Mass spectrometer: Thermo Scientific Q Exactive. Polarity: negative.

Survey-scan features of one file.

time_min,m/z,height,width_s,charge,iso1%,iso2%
2.71,243.123,1.5e5,6,-,-,-
2.71,134.036,1.4e5,3,-,-,-
2.71,124.051,1.3e5,3,-,-,-
2.71,117.056,1.2e5,15,-,-,-
2.71,128.035,1.2e5,69,-,-,-
2.71,496.238,9.8e4,2,-,-,-
2.71,184.823,9.8e4,3,-,-,-
2.71,586.513,9.6e4,3,-,-,-
2.71,315.254,2.8e5,9,-,-,-
2.71,455.220,2.4e5,3,-,-,-
2.71,409.271,2.3e5,3,-,-,-
2.71,127.040,1.5e5,17,-,-,-
2.71,199.061,1.4e5,6,-,-,-
2.71,229.181,1.3e5,5,-,-,-
2.71,239.129,1.0e5,5,-,-,-
2.71,270.215,1.0e5,4,-,-,-
2.71,117.004,1.0e5,10,-,-,-
2.71,221.129,9.9e4,2,-,-,-
2.71,163.040,9.6e4,4,-,-,-
2.71,99.020,9.0e4,88,-,-,-
2.71,180.038,8.7e4,9,-,-,-
2.72,155.071,3.4e5,7,-,-,-
2.72,185.082,1.6e5,14,-,-,-
2.72,147.012,1.4e5,11,-,-,-
2.72,359.207,1.3e5,4,-,-,-
2.72,385.178,1.3e5,3,-,-,-
2.72,456.201,1.0e5,4,-,-,-
2.72,80.940,9.4e4,5,-,-,-
2.72,173.082,9.1e4,3,-,-,-
2.72,118.030,9.0e4,8,-,-,-
2.72,132.045,8.5e4,3,-,-,-
2.72,363.160,7.1e4,3,-,-,-
2.72,135.045,3.9e5,14,-,-,-
2.72,131.071,3.1e5,6,-,-,-
2.72,185.118,2.2e5,13,-,-,-
2.72,82.041,2.1e5,2,-,-,-
2.72,80.965,1.9e5,13,-,-,-
2.72,192.078,1.6e5,15,-,-,-
2.72,127.076,1.5e5,13,-,-,-
2.72,187.097,1.3e5,10,-,-,-
